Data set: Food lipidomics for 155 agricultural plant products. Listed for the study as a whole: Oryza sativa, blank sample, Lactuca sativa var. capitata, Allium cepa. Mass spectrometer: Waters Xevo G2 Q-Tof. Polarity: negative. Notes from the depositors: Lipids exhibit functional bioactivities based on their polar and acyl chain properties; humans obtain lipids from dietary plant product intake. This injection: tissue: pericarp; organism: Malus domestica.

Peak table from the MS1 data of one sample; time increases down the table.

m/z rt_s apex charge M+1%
501.329 83 3.8e2 - -
116.929 83 2.4e2 - -
121.041 83 1.4e2 - -
632.189 84 5.8e2 - -
324.715 84 2.9e2 - -
142.883 84 2.5e2 - -
649.370 84 1.4e2 - -
634.197 85 3.8e2 - -
1131.657 86 3.2e2 - -
146.031 86 1.4e2 - -
658.285 87 3.5e2 - -
223.903 88 2.6e2 - -
1469.967 88 1.7e2 - -
295.227 88 3.7e2 - -
1267.775 88 3.0e2 1 121
182.836 88 1.6e2 - -
1068.564 88 1.1e2 - -
567.342 89 2.8e2 - -
960.696 89 2.1e2 - -
177.915 92 4.4e2 - -
331.953 92 3.4e2 - -
134.034 92 2.6e2 - -
630.173 92 2.5e2 - -
503.333 92 1.0e2 - -
158.978 93 4.4e2 - -
453.336 93 4.2e2 1 40
320.719 93 3.9e2 - -
485.324 93 3.3e2 - -
325.186 94 5.7e2 1 33
223.900 94 2.4e2 - -
195.817 94 1.8e2 - -
489.351 95 4.3e2 - -
119.025 95 1.5e2 - -
457.332 95 5.7e2 - -
474.345 95 4.7e2 - -
318.719 96 2.5e2 - -
503.344 96 2.5e2 - -
101.942 96 2.4e2 - -
597.210 96 1.3e2 - -
558.368 96 1.2e2 - -
221.903 97 5.7e2 - -
182.834 97 4.0e2 - -
457.326 97 3.0e2 - -
324.719 97 2.4e2 - -
199.805 97 1.8e2 - -
944.695 97 4.0e2 - -
631.356 97 2.7e2 - -
137.008 97 1.3e2 - -
485.330 98 6.1e2 - -
197.808 98 4.5e2 - -
965.682 98 2.6e2 - -
1107.746 98 2.6e2 - -
322.717 98 2.6e2 - -
191.019 98 1.9e2 - -
121.038 98 1.6e2 - -
135.021 98 1.2e2 - -
634.200 99 6.0e2 - -
636.392 99 5.7e2 - -
107.023 99 2.7e2 - -
222.904 99 1.3e2 - -
150.069 99 1.2e2 - -
144.923 100 2.7e2 - -
224.902 100 1.4e2 - -
142.883 100 2.7e2 - -
1107.768 100 1.8e2 - -
225.959 100 1.2e2 - -
148.049 100 1.0e2 - -
627.340 100 9.8e1 - -
1045.617 101 1.8e2 - -
129.017 101 1.1e2 - -
600.286 102 2.3e2 - -
441.288 102 3.2e2 - -
556.326 102 2.8e2 - -
627.354 102 2.5e2 - -
144.881 102 2.1e2 - -
109.040 103 3.6e2 - -
467.319 103 1.3e2 - -
659.287 103 5.6e2 - -
1033.602 103 5.1e2 - -
597.393 103 2.2e2 - -
1060.630 103 1.1e2 - -
615.223 104 5.7e2 - -
583.374 104 2.3e2 - -
1455.015 104 1.6e2 - -
1474.974 105 4.3e2 - -
613.218 105 3.0e2 - -
1511.962 105 2.1e2 - -
529.316 105 2.1e2 - -
1085.627 105 1.7e2 - -
1102.671 106 2.7e2 - -
295.227 106 4.5e2 - -
558.381 106 2.6e2 - -
135.020 106 2.0e2 - -
1101.661 106 1.8e2 - -
1130.634 107 5.8e2 - -
539.334 107 3.8e2 - -
322.710 109 3.4e2 - -
455.317 110 6.0e2 - -
608.322 110 3.0e2 - -
134.896 111 9.7e1 - -
